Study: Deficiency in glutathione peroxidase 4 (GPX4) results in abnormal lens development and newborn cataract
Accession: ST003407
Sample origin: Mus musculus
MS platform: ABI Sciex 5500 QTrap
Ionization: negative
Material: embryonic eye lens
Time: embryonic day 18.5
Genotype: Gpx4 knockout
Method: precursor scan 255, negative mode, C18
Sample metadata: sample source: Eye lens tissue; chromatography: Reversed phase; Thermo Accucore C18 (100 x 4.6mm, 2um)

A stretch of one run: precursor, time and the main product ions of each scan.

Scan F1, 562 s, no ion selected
m=314.1 h=0.15
m=322.9 h=0.33
m=343.8 h=0.23
m=410.8 h=0.19
m=428.8 h=0.20
m=507.8 h=0.22
m=517.2 h=0.19
m=554.5 h=0.19
m=567.9 h=0.22
m=638.0 h=1.00

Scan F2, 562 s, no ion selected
m=302.1 h=0.88
m=339.3 h=0.46
m=359.0 h=1.00
m=378.9 h=0.35
m=398.9 h=0.93
m=419.2 h=0.51
m=540.2 h=0.35
m=568.2 h=0.40
m=608.0 h=0.58
m=637.4 h=0.96

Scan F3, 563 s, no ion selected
m=315.1 h=0.53
m=343.9 h=0.33
m=354.9 h=0.46
m=358.9 h=0.54
m=385.2 h=0.24
m=419.1 h=0.50
m=434.8 h=0.30
m=538.6 h=0.46
m=637.4 h=1.00
m=652.3 h=0.39

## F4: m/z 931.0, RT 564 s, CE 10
m=283.2 h=0.70
m=300.9 h=0.34
m=407.0 h=0.40
m=430.9 h=0.53
m=534.9 h=0.35
m=586.9 h=0.58
m=686.9 h=0.40
m=850.9 h=0.62
m=890.8 h=0.43
m=930.9 h=1.00

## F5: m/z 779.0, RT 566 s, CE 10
m=301.1 h=0.43
m=391.0 h=0.64
m=417.0 h=0.48
m=434.9 h=0.42
m=470.9 h=0.55
m=510.9 h=0.42
m=574.9 h=0.61
m=718.9 h=0.49
m=738.9 h=0.60
m=778.9 h=1.00

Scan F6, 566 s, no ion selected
m=302.9 h=0.31
m=314.9 h=0.28
m=339.5 h=0.95
m=358.8 h=0.32
m=369.2 h=0.34
m=419.1 h=0.29
m=455.0 h=0.28
m=567.9 h=0.26
m=575.9 h=0.28
m=637.6 h=1.00

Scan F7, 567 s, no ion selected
m=335.6 h=0.11
m=342.5 h=0.12
m=359.0 h=0.37
m=370.2 h=0.18
m=387.7 h=0.17
m=466.0 h=0.13
m=597.0 h=0.20
m=637.9 h=1.00
m=651.5 h=0.31
m=910.7 h=0.16

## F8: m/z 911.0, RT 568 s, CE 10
m=299.0 h=0.29
m=309.3 h=0.46
m=312.3 h=0.33
m=417.0 h=0.45
m=506.9 h=0.45
m=519.0 h=0.38
m=686.9 h=0.76
m=698.9 h=0.31
m=744.9 h=0.37
m=911.3 h=1.00

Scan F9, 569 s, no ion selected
m=320.2 h=0.37
m=357.6 h=0.22
m=377.9 h=0.29
m=419.0 h=0.27
m=453.6 h=0.22
m=637.8 h=1.00
m=651.7 h=0.22
m=794.0 h=0.27
m=910.7 h=0.22
m=974.0 h=0.27

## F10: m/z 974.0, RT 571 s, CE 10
m=175.1 h=0.29
m=195.0 h=0.48
m=215.0 h=1.00
m=364.0 h=0.33
m=474.9 h=0.28
m=590.9 h=0.29
m=749.9 h=0.46
m=853.9 h=0.47
m=866.0 h=0.30
m=973.9 h=0.47

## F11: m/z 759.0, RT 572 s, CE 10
m=472.9 h=0.40
m=534.9 h=0.40
m=554.9 h=0.41
m=574.9 h=0.47
m=578.9 h=0.33
m=592.9 h=0.33
m=698.9 h=0.34
m=718.9 h=0.37
m=738.9 h=0.38
m=758.9 h=1.00

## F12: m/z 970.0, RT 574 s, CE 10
m=410.1 h=0.47
m=442.0 h=0.63
m=468.0 h=1.00
m=604.0 h=0.50
m=645.9 h=0.53
m=686.0 h=0.50
m=705.8 h=0.63
m=725.9 h=0.55
m=829.8 h=0.50
m=969.8 h=1.00

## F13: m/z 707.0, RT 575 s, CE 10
m=415.0 h=0.22
m=462.9 h=0.24
m=483.0 h=0.37
m=502.9 h=0.31
m=521.0 h=0.24
m=567.0 h=0.24
m=646.9 h=0.30
m=666.9 h=0.33
m=686.9 h=0.22
m=707.0 h=1.00

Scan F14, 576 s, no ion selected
m=335.1 h=0.19
m=339.1 h=0.49
m=359.4 h=1.00
m=379.7 h=0.29
m=387.9 h=0.24
m=405.2 h=0.33
m=419.0 h=0.19
m=447.0 h=0.38
m=637.8 h=0.79
m=910.8 h=0.24

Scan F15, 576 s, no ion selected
m=386.7 h=0.07
m=405.7 h=0.20
m=418.3 h=0.07
m=428.2 h=0.08
m=495.1 h=0.18
m=511.7 h=0.08
m=551.1 h=0.10
m=580.0 h=0.16
m=637.4 h=1.00
m=929.4 h=0.07

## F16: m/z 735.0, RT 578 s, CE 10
m=471.0 h=0.44
m=474.9 h=0.53
m=498.9 h=0.36
m=517.0 h=0.37
m=531.0 h=0.49
m=551.0 h=0.42
m=587.0 h=0.42
m=694.9 h=0.77
m=714.9 h=0.55
m=734.9 h=1.00

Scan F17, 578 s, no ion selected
m=350.5 h=0.16
m=358.9 h=0.08
m=399.4 h=0.11
m=451.6 h=0.15
m=471.6 h=0.20
m=483.2 h=0.09
m=545.6 h=0.07
m=591.8 h=0.09
m=637.5 h=1.00
m=666.8 h=0.22

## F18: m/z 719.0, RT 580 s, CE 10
m=383.0 h=0.41
m=465.0 h=0.44
m=473.0 h=0.43
m=475.0 h=0.50
m=494.9 h=0.61
m=514.9 h=0.73
m=554.9 h=0.40
m=678.9 h=0.48
m=698.9 h=0.51
m=718.9 h=1.00

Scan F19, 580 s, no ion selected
m=321.0 h=1.00
m=330.0 h=0.14
m=340.6 h=0.57
m=358.7 h=0.25
m=386.5 h=0.71
m=447.6 h=0.20
m=487.8 h=0.22
m=571.0 h=0.22
m=637.7 h=0.77
m=651.9 h=0.39

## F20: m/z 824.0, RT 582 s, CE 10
m=392.0 h=0.55
m=398.0 h=0.44
m=457.9 h=0.38
m=599.9 h=0.41
m=619.9 h=0.43
m=680.0 h=0.53
m=699.9 h=0.45
m=763.9 h=0.37
m=783.9 h=0.53
m=823.9 h=1.00

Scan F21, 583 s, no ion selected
m=322.0 h=0.19
m=359.0 h=1.00
m=368.5 h=0.19
m=377.7 h=0.56
m=398.4 h=0.16
m=417.0 h=0.28
m=438.0 h=0.19
m=511.4 h=0.23
m=580.1 h=0.28
m=652.2 h=0.20

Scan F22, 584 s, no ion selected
m=321.1 h=0.50
m=341.6 h=0.82
m=358.8 h=0.57
m=365.5 h=1.00
m=399.2 h=0.71
m=408.2 h=0.86
m=425.0 h=0.64
m=468.3 h=0.50
m=558.8 h=0.68
m=580.7 h=1.00

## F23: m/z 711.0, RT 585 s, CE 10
m=466.9 h=0.48
m=483.0 h=0.41
m=486.9 h=0.52
m=507.0 h=0.34
m=526.9 h=0.26
m=546.9 h=0.45
m=630.9 h=0.30
m=650.9 h=0.31
m=690.8 h=0.24
m=710.9 h=1.00

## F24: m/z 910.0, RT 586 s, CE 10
m=307.3 h=0.51
m=349.9 h=1.00
m=369.0 h=0.69
m=407.9 h=0.77
m=546.0 h=0.77
m=665.9 h=0.67
m=681.9 h=0.74
m=699.8 h=0.59
m=889.9 h=0.92
m=910.3 h=0.67

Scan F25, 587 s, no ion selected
m=302.8 h=0.25
m=314.9 h=1.00
m=324.3 h=1.00
m=341.9 h=0.44
m=358.6 h=1.00
m=419.3 h=0.69
m=491.7 h=0.44
m=565.0 h=0.47
m=637.1 h=0.47
m=790.0 h=0.38

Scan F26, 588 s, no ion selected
m=315.0 h=0.59
m=323.9 h=0.30
m=334.9 h=0.87
m=339.7 h=1.00
m=380.8 h=0.70
m=422.5 h=0.37
m=427.7 h=0.39
m=531.5 h=0.46
m=638.0 h=0.67
m=694.0 h=0.33

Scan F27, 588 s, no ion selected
m=314.4 h=0.12
m=342.2 h=0.22
m=358.9 h=1.00
m=399.0 h=0.20
m=428.6 h=0.12
m=568.7 h=0.16
m=580.2 h=0.22
m=645.5 h=0.29
m=774.9 h=0.15
m=825.6 h=0.11

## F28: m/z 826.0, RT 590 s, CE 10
m=482.0 h=0.34
m=505.1 h=0.34
m=525.9 h=0.61
m=581.8 h=0.59
m=665.8 h=0.36
m=681.0 h=0.39
m=705.9 h=0.77
m=725.9 h=0.82
m=805.8 h=1.00
m=825.9 h=0.72

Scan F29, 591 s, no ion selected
m=314.3 h=0.23
m=322.0 h=0.67
m=339.6 h=0.40
m=354.2 h=0.38
m=358.6 h=0.40
m=425.0 h=0.73
m=466.6 h=0.25
m=517.9 h=0.23
m=637.5 h=1.00
m=910.1 h=0.20

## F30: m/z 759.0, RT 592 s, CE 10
m=397.0 h=0.20
m=534.9 h=0.22
m=594.9 h=0.22
m=614.9 h=0.21
m=619.0 h=0.22
m=678.9 h=0.25
m=698.9 h=0.23
m=718.9 h=0.28
m=738.9 h=0.35
m=758.9 h=1.00

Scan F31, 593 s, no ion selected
m=302.4 h=0.28
m=319.1 h=0.63
m=358.0 h=0.78
m=379.2 h=0.25
m=386.7 h=0.22
m=400.9 h=1.00
m=580.4 h=0.60
m=637.1 h=0.57
m=694.0 h=0.25
m=910.1 h=0.34

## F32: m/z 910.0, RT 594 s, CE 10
m=143.0 h=0.30
m=153.0 h=0.47
m=171.0 h=1.00
m=173.1 h=0.29
m=312.3 h=0.41
m=315.1 h=0.25
m=475.9 h=0.24
m=665.9 h=0.35
m=685.9 h=0.34
m=909.8 h=0.33

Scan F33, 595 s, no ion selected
m=319.5 h=0.44
m=339.6 h=0.46
m=359.0 h=0.44
m=385.0 h=0.72
m=405.1 h=0.40
m=443.7 h=0.28
m=544.0 h=0.42
m=580.0 h=1.00
m=637.1 h=0.38
m=928.0 h=0.36

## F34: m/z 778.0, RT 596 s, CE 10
m=313.0 h=0.41
m=315.0 h=0.38
m=493.9 h=0.38
m=532.0 h=0.37
m=554.0 h=0.40
m=617.9 h=0.46
m=658.0 h=0.49
m=737.9 h=0.53
m=757.9 h=0.40
m=777.9 h=1.00

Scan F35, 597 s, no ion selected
m=302.6 h=0.61
m=321.2 h=0.23
m=359.1 h=0.52
m=403.0 h=0.73
m=413.1 h=0.19
m=443.6 h=0.48
m=457.0 h=0.19
m=532.2 h=0.56
m=580.0 h=1.00
m=719.2 h=0.25

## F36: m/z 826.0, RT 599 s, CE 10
m=400.2 h=0.36
m=419.0 h=0.43
m=541.8 h=0.53
m=601.9 h=0.52
m=646.0 h=0.36
m=681.9 h=0.57
m=685.9 h=0.37
m=785.8 h=0.36
m=805.9 h=0.36
m=825.9 h=1.00

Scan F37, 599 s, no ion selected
m=303.2 h=0.43
m=319.8 h=0.37
m=326.0 h=0.23
m=342.0 h=0.67
m=359.0 h=1.00
m=385.6 h=0.17
m=419.2 h=0.65
m=495.0 h=0.20
m=533.1 h=0.48
m=580.3 h=0.63

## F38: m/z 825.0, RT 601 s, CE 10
m=307.0 h=0.42
m=311.0 h=0.35
m=316.9 h=0.33
m=343.2 h=0.30
m=521.0 h=0.45
m=576.9 h=0.43
m=640.9 h=0.55
m=664.9 h=0.39
m=764.9 h=0.35
m=824.9 h=1.00

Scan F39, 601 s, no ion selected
m=301.4 h=0.97
m=315.3 h=0.48
m=332.0 h=0.41
m=358.8 h=0.59
m=369.6 h=0.76
m=378.5 h=0.52
m=472.5 h=0.55
m=534.2 h=0.52
m=637.5 h=1.00
m=709.2 h=0.90

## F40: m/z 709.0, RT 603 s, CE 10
m=484.9 h=0.39
m=504.9 h=0.52
m=544.9 h=0.44
m=564.9 h=0.42
m=608.9 h=0.34
m=628.9 h=0.38
m=648.9 h=0.39
m=668.8 h=0.38
m=688.9 h=0.63
m=708.9 h=1.00

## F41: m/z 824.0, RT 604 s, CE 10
m=384.0 h=0.60
m=529.9 h=0.35
m=599.9 h=0.35
m=619.9 h=0.68
m=639.9 h=0.36
m=659.8 h=0.48
m=703.8 h=0.50
m=783.9 h=0.51
m=804.0 h=0.73
m=823.8 h=1.00

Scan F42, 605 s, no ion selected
m=359.0 h=1.00
m=366.2 h=0.70
m=399.0 h=0.89
m=403.3 h=0.59
m=419.5 h=0.85
m=434.4 h=0.37
m=525.7 h=0.37
m=614.0 h=0.67
m=709.1 h=0.74
m=928.9 h=0.37

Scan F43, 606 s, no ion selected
m=301.4 h=0.27
m=342.9 h=0.30
m=359.2 h=1.00
m=387.1 h=0.34
m=398.3 h=0.32
m=471.9 h=0.68
m=606.4 h=0.23
m=619.0 h=0.55
m=633.5 h=0.36
m=665.6 h=0.43

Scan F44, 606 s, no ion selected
m=322.4 h=0.45
m=340.6 h=0.57
m=359.0 h=0.57
m=369.2 h=0.31
m=407.3 h=0.49
m=419.0 h=1.00
m=543.0 h=0.43
m=562.2 h=0.33
m=637.6 h=0.35
m=709.2 h=0.90

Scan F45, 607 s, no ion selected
m=323.3 h=0.57
m=340.8 h=1.00
m=358.6 h=0.36
m=404.9 h=0.32
m=465.1 h=0.30
m=531.6 h=0.26
m=637.0 h=0.26
m=709.3 h=0.28
m=852.9 h=0.26
m=918.0 h=0.26

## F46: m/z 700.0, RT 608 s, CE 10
m=139.0 h=0.08
m=312.3 h=1.00

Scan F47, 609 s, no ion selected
m=301.6 h=0.30
m=397.9 h=0.42
m=417.0 h=0.61
m=440.5 h=0.94
m=473.0 h=0.45
m=495.5 h=0.48
m=513.0 h=0.45
m=532.3 h=0.45
m=709.6 h=1.00
m=910.3 h=0.48

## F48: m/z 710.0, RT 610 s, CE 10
m=342.0 h=0.33
m=370.9 h=0.59
m=437.0 h=0.81
m=437.9 h=0.42
m=493.9 h=0.35
m=526.0 h=0.70
m=589.9 h=0.36
m=650.0 h=0.48
m=669.9 h=0.40
m=709.9 h=1.00

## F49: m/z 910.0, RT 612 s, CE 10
m=191.0 h=0.50
m=317.1 h=0.75
m=376.9 h=0.39
m=519.9 h=0.33
m=539.9 h=0.33
m=706.1 h=0.47
m=723.9 h=0.42
m=849.7 h=0.36
m=891.8 h=0.75
m=909.8 h=1.00

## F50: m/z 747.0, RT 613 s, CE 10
m=339.0 h=0.80
m=409.2 h=0.59
m=456.9 h=0.55
m=509.0 h=0.59
m=521.0 h=0.98
m=522.9 h=0.65
m=556.8 h=0.55
m=562.8 h=0.65
m=666.9 h=0.65
m=746.9 h=1.00

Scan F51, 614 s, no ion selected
m=301.6 h=0.28
m=340.4 h=0.81
m=359.0 h=1.00
m=382.8 h=0.39
m=405.5 h=0.72
m=426.9 h=0.75
m=435.0 h=0.50
m=442.0 h=0.56
m=581.0 h=0.33
m=820.7 h=0.36

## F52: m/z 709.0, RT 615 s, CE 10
m=255.3 h=0.45
m=299.0 h=0.34
m=385.0 h=0.35
m=395.0 h=0.30
m=401.1 h=0.31
m=482.9 h=0.43
m=504.9 h=0.40
m=608.9 h=0.44
m=628.9 h=0.55
m=708.9 h=1.00

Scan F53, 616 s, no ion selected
m=302.3 h=0.60
m=323.7 h=0.47
m=358.8 h=0.73
m=406.0 h=0.36
m=429.9 h=0.62
m=525.3 h=0.36
m=637.2 h=0.80
m=709.2 h=1.00
m=719.2 h=0.42
m=737.1 h=0.60

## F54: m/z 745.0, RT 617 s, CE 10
m=389.1 h=0.41
m=425.0 h=0.57
m=463.1 h=0.30
m=476.9 h=0.32
m=500.9 h=0.59
m=584.9 h=0.41
m=624.9 h=0.32
m=699.4 h=0.77
m=726.9 h=0.39
m=744.9 h=1.00

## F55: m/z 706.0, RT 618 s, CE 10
m=392.0 h=0.29
m=429.9 h=0.32
m=433.0 h=0.42
m=546.0 h=0.33
m=578.0 h=0.33
m=605.9 h=0.48
m=645.9 h=0.49
m=665.9 h=0.29
m=705.9 h=1.00
m=706.1 h=0.54

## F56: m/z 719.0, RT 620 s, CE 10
m=447.0 h=0.31
m=492.8 h=0.40
m=494.9 h=0.36
m=514.9 h=0.38
m=578.9 h=0.37
m=598.9 h=0.41
m=638.9 h=0.58
m=658.9 h=0.56
m=698.9 h=0.52
m=718.9 h=1.00

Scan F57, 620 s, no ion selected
m=323.0 h=0.69
m=340.6 h=0.41
m=377.8 h=1.00
m=384.0 h=0.75
m=418.7 h=0.44
m=442.2 h=0.47
m=626.0 h=0.56
m=709.4 h=0.69
m=719.0 h=0.47
m=797.5 h=0.50

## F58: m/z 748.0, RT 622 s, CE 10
m=402.0 h=0.44
m=503.9 h=0.65
m=543.9 h=0.49
m=583.8 h=0.46
m=607.9 h=0.47
m=647.9 h=0.62
m=687.9 h=0.81
m=707.9 h=0.52
m=727.9 h=0.64
m=747.9 h=1.00

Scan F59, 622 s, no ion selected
m=313.5 h=0.25
m=324.6 h=1.00
m=345.0 h=0.56
m=359.2 h=0.50
m=371.5 h=0.25
m=398.4 h=0.34
m=418.7 h=0.25
m=427.0 h=0.25
m=447.3 h=0.44
m=645.3 h=0.88

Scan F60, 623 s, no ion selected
m=314.9 h=0.79
m=320.8 h=0.93
m=333.6 h=0.46
m=358.9 h=0.50
m=387.0 h=0.64
m=484.5 h=0.79
m=520.6 h=0.43
m=745.8 h=1.00
m=808.0 h=0.64
m=835.8 h=0.57

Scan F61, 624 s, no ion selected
m=301.8 h=0.58
m=334.3 h=0.55
m=365.6 h=0.58
m=378.8 h=0.68
m=399.0 h=0.74
m=404.9 h=0.58
m=431.2 h=0.84
m=476.8 h=0.26
m=834.2 h=1.00
m=858.2 h=1.00

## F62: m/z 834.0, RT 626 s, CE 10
m=298.0 h=0.04
m=389.2 h=0.08
m=390.2 h=0.05
m=417.2 h=0.19
m=418.2 h=0.12
m=525.9 h=0.03
m=579.2 h=0.04
m=598.2 h=0.04
m=833.9 h=0.05
m=834.3 h=1.00

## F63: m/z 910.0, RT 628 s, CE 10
m=172.1 h=0.95
m=173.1 h=0.40
m=318.1 h=0.26
m=464.0 h=0.26
m=466.9 h=0.24
m=518.0 h=0.35
m=701.8 h=0.22
m=766.1 h=0.32
m=909.9 h=0.56
m=910.4 h=1.00

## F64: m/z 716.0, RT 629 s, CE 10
m=298.1 h=1.00
m=467.9 h=0.84
m=485.9 h=0.72
m=491.9 h=1.00
m=531.8 h=0.67
m=549.9 h=0.81
m=552.2 h=0.51
m=575.9 h=0.47
m=715.9 h=0.96
m=716.4 h=0.72

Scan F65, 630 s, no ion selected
m=316.2 h=0.32
m=340.4 h=0.60
m=358.8 h=1.00
m=369.0 h=0.33
m=381.1 h=0.29
m=387.2 h=0.43
m=404.8 h=0.24
m=427.7 h=0.36
m=559.7 h=0.22
m=720.8 h=0.56

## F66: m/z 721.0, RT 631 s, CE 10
m=427.0 h=0.23
m=436.9 h=0.39
m=454.9 h=0.25
m=456.9 h=0.32
m=496.9 h=0.22
m=640.9 h=0.32
m=660.9 h=0.22
m=680.9 h=0.36
m=700.9 h=0.29
m=720.9 h=1.00

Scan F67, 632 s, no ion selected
m=301.9 h=0.54
m=320.9 h=1.00
m=342.5 h=0.59
m=358.4 h=0.74
m=408.0 h=0.44
m=418.5 h=0.61
m=527.1 h=0.35
m=585.2 h=0.35
m=655.6 h=0.43
m=763.1 h=0.35

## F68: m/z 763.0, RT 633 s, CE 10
m=343.1 h=0.45
m=435.0 h=0.35
m=499.0 h=0.36
m=506.9 h=0.53
m=558.9 h=0.63
m=578.9 h=0.51
m=642.9 h=0.39
m=723.0 h=0.58
m=742.9 h=0.65
m=762.9 h=1.00

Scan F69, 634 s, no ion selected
m=302.0 h=0.75
m=314.9 h=0.50
m=339.4 h=0.56
m=342.9 h=0.56
m=358.7 h=0.69
m=385.0 h=0.94
m=551.2 h=0.62
m=578.7 h=0.62
m=647.5 h=0.75
m=806.6 h=1.00

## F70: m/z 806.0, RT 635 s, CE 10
m=255.3 h=0.34
m=327.3 h=0.18
m=357.0 h=0.16
m=391.2 h=0.81
m=409.2 h=1.00
m=463.1 h=0.17
m=513.1 h=0.19
m=705.8 h=0.14
m=719.3 h=0.53
m=745.9 h=0.16

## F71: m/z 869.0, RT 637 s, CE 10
m=303.1 h=0.77
m=521.0 h=0.75
m=604.9 h=0.73
m=624.9 h=0.73
m=644.9 h=0.80
m=704.9 h=1.00
m=728.9 h=0.81
m=784.9 h=0.86
m=788.9 h=0.73
m=809.0 h=0.88

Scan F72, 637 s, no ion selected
m=302.6 h=0.33
m=339.0 h=1.00
m=359.0 h=0.67
m=399.7 h=0.31
m=436.5 h=0.50
m=514.1 h=0.35
m=532.0 h=0.44
m=551.4 h=0.50
m=748.4 h=0.44
m=773.6 h=0.44

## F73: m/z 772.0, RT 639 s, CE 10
m=253.2 h=0.58
m=255.2 h=0.33
m=302.1 h=0.33
m=567.8 h=0.36
m=627.9 h=0.33
m=651.9 h=0.39
m=691.9 h=0.32
m=712.3 h=0.72
m=752.0 h=0.39
m=771.9 h=1.00

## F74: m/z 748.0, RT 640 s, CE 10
m=227.2 h=0.74
m=227.5 h=0.08
m=253.2 h=0.26
m=311.4 h=0.12
m=371.9 h=0.05
m=448.0 h=0.14
m=452.3 h=0.08
m=478.1 h=0.41
m=688.3 h=1.00
m=727.9 h=0.07

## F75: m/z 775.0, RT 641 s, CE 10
m=253.2 h=0.65
m=316.9 h=0.58
m=413.0 h=0.33
m=478.2 h=0.41
m=479.2 h=0.41
m=490.9 h=0.35
m=611.0 h=0.76
m=628.9 h=0.53
m=715.4 h=1.00
m=774.8 h=0.49

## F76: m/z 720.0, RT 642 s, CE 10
m=253.3 h=0.53
m=265.2 h=0.25
m=282.2 h=0.40
m=303.0 h=0.27
m=555.9 h=0.38
m=659.4 h=0.41
m=660.4 h=0.87
m=699.9 h=0.26
m=719.9 h=1.00
m=720.3 h=0.34

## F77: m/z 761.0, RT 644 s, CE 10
m=361.0 h=0.60
m=377.0 h=0.83
m=516.9 h=0.72
m=536.9 h=0.63
m=556.9 h=1.00
m=600.8 h=0.92
m=614.9 h=0.86
m=640.9 h=0.66
m=740.9 h=0.86
m=760.8 h=0.92

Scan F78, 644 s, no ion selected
m=340.2 h=0.73
m=385.2 h=0.75
m=428.2 h=0.59
m=467.0 h=0.48
m=661.8 h=0.45
m=688.2 h=0.57
m=721.9 h=1.00
m=748.5 h=0.91
m=773.2 h=0.84
m=807.1 h=0.66

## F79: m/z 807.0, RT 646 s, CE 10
m=391.1 h=0.41
m=409.2 h=0.60
m=410.2 h=0.74
m=483.2 h=0.45
m=516.8 h=0.35
m=580.9 h=0.38
m=582.9 h=0.43
m=623.0 h=0.43
m=624.9 h=0.44
m=806.9 h=1.00

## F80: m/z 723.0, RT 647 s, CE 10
m=227.2 h=0.43
m=228.2 h=0.31
m=433.0 h=0.35
m=538.9 h=0.53
m=558.8 h=0.47
m=602.9 h=0.49
m=663.4 h=1.00
m=682.9 h=0.53
m=702.9 h=0.33
m=722.9 h=0.91

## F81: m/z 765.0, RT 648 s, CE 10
m=397.0 h=0.29
m=406.9 h=0.28
m=431.2 h=0.50
m=436.9 h=0.44
m=518.9 h=0.28
m=520.9 h=0.69
m=540.9 h=0.36
m=578.8 h=0.43
m=684.8 h=0.60
m=704.9 h=1.00

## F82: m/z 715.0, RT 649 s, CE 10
m=253.2 h=0.36
m=471.0 h=0.32
m=490.9 h=0.40
m=510.9 h=0.46
m=530.9 h=0.30
m=594.9 h=0.33
m=634.9 h=0.33
m=674.9 h=0.32
m=694.9 h=0.48
m=714.9 h=1.00

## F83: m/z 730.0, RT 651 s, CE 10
m=433.9 h=0.25
m=464.0 h=0.25
m=495.8 h=0.23
m=505.9 h=0.25
m=513.9 h=0.23
m=526.0 h=0.22
m=585.9 h=0.25
m=605.8 h=0.26
m=649.9 h=0.24
m=729.9 h=1.00

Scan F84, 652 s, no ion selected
m=320.1 h=0.30
m=358.7 h=0.34
m=448.2 h=0.25
m=574.4 h=0.25
m=661.9 h=0.32
m=737.9 h=0.26
m=749.0 h=1.00
m=761.0 h=0.25
m=772.3 h=0.40
m=834.8 h=0.27

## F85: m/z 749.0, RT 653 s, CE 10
m=227.2 h=0.50
m=228.2 h=0.21
m=253.2 h=0.79
m=443.2 h=0.23
m=452.1 h=0.49
m=584.9 h=0.22
m=688.3 h=0.46
m=689.4 h=1.00
m=708.9 h=0.30
m=748.9 h=0.30

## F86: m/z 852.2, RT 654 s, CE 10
m=113.1 h=0.41
m=131.0 h=0.41
m=303.3 h=0.64
m=531.0 h=0.45
m=567.9 h=0.86
m=604.0 h=0.61
m=607.8 h=0.64
m=648.0 h=1.00
m=751.8 h=0.45
m=812.0 h=0.57

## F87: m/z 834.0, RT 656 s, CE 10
m=319.0 h=0.23
m=437.3 h=0.30
m=466.0 h=0.35
m=474.9 h=0.25
m=550.0 h=0.60
m=753.9 h=0.26
m=773.9 h=0.31
m=793.9 h=0.29
m=833.9 h=1.00
m=834.4 h=0.74

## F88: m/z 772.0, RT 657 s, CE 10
m=299.0 h=0.34
m=357.0 h=0.29
m=479.9 h=0.43
m=586.0 h=0.34
m=587.9 h=0.27
m=607.9 h=0.34
m=671.9 h=0.60
m=711.9 h=0.39
m=731.9 h=0.47
m=772.3 h=1.00

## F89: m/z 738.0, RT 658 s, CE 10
m=303.2 h=0.80
m=304.2 h=0.54
m=381.0 h=0.45
m=477.9 h=0.46
m=502.0 h=0.57
m=533.9 h=0.57
m=557.9 h=0.57
m=717.9 h=0.62
m=737.9 h=1.00
m=738.0 h=0.46

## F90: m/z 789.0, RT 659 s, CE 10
m=491.0 h=0.37
m=517.0 h=0.38
m=524.9 h=0.58
m=545.0 h=0.40
m=564.9 h=0.44
m=584.9 h=0.44
m=625.0 h=0.35
m=748.9 h=0.37
m=768.9 h=0.58
m=788.9 h=1.00

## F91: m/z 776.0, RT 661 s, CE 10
m=253.2 h=0.35
m=254.2 h=1.00
m=428.9 h=0.35
m=479.2 h=0.52
m=493.9 h=0.35
m=507.9 h=0.40
m=532.0 h=0.47
m=584.0 h=0.37
m=655.9 h=0.58
m=716.4 h=0.87

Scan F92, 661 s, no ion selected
m=339.0 h=0.27
m=359.0 h=1.00
m=365.3 h=1.00
m=399.0 h=0.31
m=514.7 h=0.27
m=661.2 h=0.30
m=723.8 h=0.36
m=748.7 h=0.61
m=774.0 h=0.35
m=782.9 h=0.29

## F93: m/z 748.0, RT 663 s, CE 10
m=225.2 h=0.33
m=227.2 h=0.85
m=253.2 h=1.00
m=255.3 h=0.14
m=355.0 h=0.11
m=400.0 h=0.12
m=452.2 h=0.23
m=478.3 h=0.15
m=688.4 h=0.81
m=748.0 h=0.27

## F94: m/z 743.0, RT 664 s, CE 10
m=325.1 h=0.64
m=423.0 h=0.58
m=478.9 h=0.66
m=558.9 h=1.00
m=578.9 h=0.78
m=642.9 h=0.92
m=702.9 h=0.69
m=722.9 h=0.77
m=742.8 h=0.75
m=743.3 h=1.00

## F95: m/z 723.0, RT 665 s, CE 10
m=421.1 h=0.28
m=478.9 h=0.43
m=499.0 h=0.44
m=518.9 h=0.40
m=523.0 h=0.30
m=582.9 h=0.42
m=662.9 h=0.44
m=682.9 h=0.63
m=702.9 h=0.50
m=722.9 h=1.00

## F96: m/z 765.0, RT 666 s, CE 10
m=322.9 h=0.55
m=396.9 h=0.48
m=540.9 h=0.69
m=554.9 h=0.55
m=558.9 h=0.53
m=561.0 h=0.90
m=580.9 h=0.86
m=620.9 h=0.45
m=744.9 h=0.59
m=764.8 h=1.00

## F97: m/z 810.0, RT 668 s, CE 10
m=303.2 h=1.00
m=451.9 h=0.07
m=524.2 h=0.12
m=564.8 h=0.08
m=625.8 h=0.11
m=669.9 h=0.07
m=690.0 h=0.08
m=764.0 h=0.09
m=809.9 h=0.14
m=810.3 h=0.08

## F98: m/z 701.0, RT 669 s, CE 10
m=319.1 h=0.49
m=322.9 h=0.47
m=329.0 h=0.42
m=452.9 h=0.82
m=457.0 h=0.71
m=515.0 h=0.48
m=540.9 h=0.43
m=621.0 h=0.68
m=680.9 h=0.91
m=700.9 h=1.00

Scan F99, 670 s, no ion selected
m=302.4 h=0.34
m=322.9 h=0.58
m=339.5 h=0.36
m=359.0 h=1.00
m=447.0 h=0.32
m=579.5 h=0.24
m=677.6 h=0.45
m=748.8 h=0.70
m=760.6 h=0.26
m=775.1 h=0.96

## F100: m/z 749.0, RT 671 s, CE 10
m=399.0 h=0.27
m=433.0 h=0.31
m=436.9 h=0.37
m=505.0 h=0.42
m=518.9 h=0.27
m=544.9 h=0.42
m=585.0 h=0.28
m=708.8 h=0.28
m=728.9 h=0.32
m=748.9 h=1.00

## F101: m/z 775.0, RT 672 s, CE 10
m=367.0 h=0.35
m=415.0 h=0.40
m=436.9 h=0.29
m=471.1 h=0.42
m=478.3 h=0.30
m=531.0 h=0.30
m=550.9 h=0.38
m=634.8 h=0.30
m=715.4 h=1.00
m=774.9 h=0.82

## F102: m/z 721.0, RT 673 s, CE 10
m=349.0 h=0.52
m=403.0 h=0.39
m=404.9 h=0.38
m=472.9 h=0.51
m=516.9 h=0.61
m=556.9 h=0.43
m=640.9 h=0.39
m=660.9 h=0.40
m=680.9 h=0.51
m=720.9 h=1.00

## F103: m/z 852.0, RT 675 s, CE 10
m=489.9 h=0.32
m=561.9 h=0.45
m=588.0 h=0.38
m=599.9 h=0.43
m=667.8 h=0.38
m=691.9 h=0.36
m=732.0 h=0.32
m=751.9 h=1.00
m=811.9 h=0.46
m=851.8 h=0.71

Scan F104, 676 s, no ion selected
m=314.3 h=0.41
m=322.1 h=0.73
m=399.5 h=0.34
m=444.6 h=0.30
m=553.6 h=0.33
m=713.3 h=0.30
m=731.0 h=0.62
m=748.1 h=0.91
m=763.1 h=1.00
m=774.7 h=0.81

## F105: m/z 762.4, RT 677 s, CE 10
m=253.2 h=0.17
m=255.2 h=0.26
m=303.2 h=0.39
m=327.3 h=0.26
m=329.2 h=1.00
m=452.2 h=0.23
m=561.8 h=0.13
m=702.3 h=0.23
m=716.5 h=0.13
m=762.4 h=0.34

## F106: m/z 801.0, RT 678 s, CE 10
m=431.0 h=0.90
m=516.9 h=1.00
m=566.8 h=0.71
m=596.9 h=0.78
m=600.9 h=0.78
m=616.9 h=0.78
m=741.4 h=0.71
m=781.0 h=0.71
m=800.9 h=0.93
m=801.3 h=0.71

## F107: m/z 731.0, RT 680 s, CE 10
m=428.9 h=0.54
m=458.9 h=0.27
m=486.9 h=0.28
m=527.0 h=0.32
m=546.9 h=0.68
m=571.0 h=0.42
m=587.0 h=0.32
m=630.8 h=0.32
m=670.9 h=0.43
m=730.9 h=1.00

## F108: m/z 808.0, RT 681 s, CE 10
m=214.1 h=0.31
m=303.2 h=1.00
m=329.3 h=0.32
m=391.3 h=0.42
m=409.2 h=0.42
m=435.2 h=0.36
m=464.9 h=0.29
m=488.2 h=0.35
m=721.3 h=0.48
m=807.9 h=0.31

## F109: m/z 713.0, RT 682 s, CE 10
m=402.9 h=0.52
m=449.0 h=0.49
m=484.9 h=0.71
m=503.0 h=0.56
m=508.9 h=0.67
m=632.9 h=0.72
m=652.9 h=0.93
m=672.9 h=0.99
m=692.9 h=0.48
m=712.9 h=1.00

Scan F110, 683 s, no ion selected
m=342.8 h=0.05
m=358.9 h=0.14
m=531.9 h=0.06
m=553.1 h=0.14
m=687.2 h=0.06
m=747.9 h=0.27
m=762.5 h=1.00
m=775.2 h=0.30
m=851.0 h=0.08
m=897.2 h=0.07

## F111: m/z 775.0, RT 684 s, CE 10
m=309.0 h=0.66
m=331.0 h=0.59
m=438.9 h=0.50
m=462.9 h=0.61
m=531.0 h=0.50
m=550.9 h=0.72
m=674.9 h=0.70
m=714.4 h=0.70
m=715.3 h=1.00
m=754.9 h=0.53

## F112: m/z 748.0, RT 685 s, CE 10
m=227.2 h=0.20
m=255.3 h=0.29
m=281.2 h=0.51
m=391.2 h=0.41
m=462.2 h=0.19
m=563.9 h=0.26
m=647.9 h=0.19
m=688.4 h=0.33
m=747.9 h=0.23
m=748.4 h=1.00

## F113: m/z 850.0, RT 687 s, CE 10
m=255.2 h=0.35
m=283.2 h=0.15
m=303.3 h=0.19
m=327.2 h=0.80
m=329.1 h=0.19
m=374.0 h=0.15
m=467.9 h=0.15
m=480.2 h=1.00
m=790.4 h=0.88
m=849.9 h=0.24

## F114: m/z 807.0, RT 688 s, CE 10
m=299.1 h=0.57
m=317.1 h=0.67
m=558.9 h=0.58
m=602.9 h=0.66
m=662.9 h=0.58
m=683.0 h=0.76
m=706.9 h=0.68
m=786.9 h=1.00
m=806.9 h=0.95
m=807.3 h=0.54

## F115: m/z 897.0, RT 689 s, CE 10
m=301.1 h=0.58
m=453.0 h=0.54
m=482.9 h=0.61
m=608.8 h=0.96
m=625.0 h=0.64
m=629.0 h=0.60
m=653.0 h=0.78
m=732.9 h=1.00
m=817.0 h=0.96
m=896.8 h=1.00

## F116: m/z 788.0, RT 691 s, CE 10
m=253.3 h=0.15
m=281.2 h=0.68
m=283.2 h=0.22
m=309.3 h=0.08
m=327.2 h=0.75
m=432.0 h=0.11
m=478.2 h=1.00
m=478.6 h=0.07
m=524.1 h=0.11
m=788.4 h=0.34

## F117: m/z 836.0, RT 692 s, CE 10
m=297.2 h=0.27
m=329.2 h=1.00
m=390.1 h=0.13
m=404.0 h=0.29
m=418.2 h=0.18
m=419.3 h=0.45
m=492.0 h=0.16
m=542.9 h=0.22
m=571.9 h=0.25
m=795.9 h=0.11

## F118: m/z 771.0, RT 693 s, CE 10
m=281.2 h=0.56
m=305.0 h=0.38
m=401.2 h=0.52
m=504.9 h=0.56
m=527.0 h=0.54
m=546.9 h=0.37
m=584.9 h=0.55
m=606.9 h=0.49
m=770.9 h=0.97
m=771.4 h=1.00
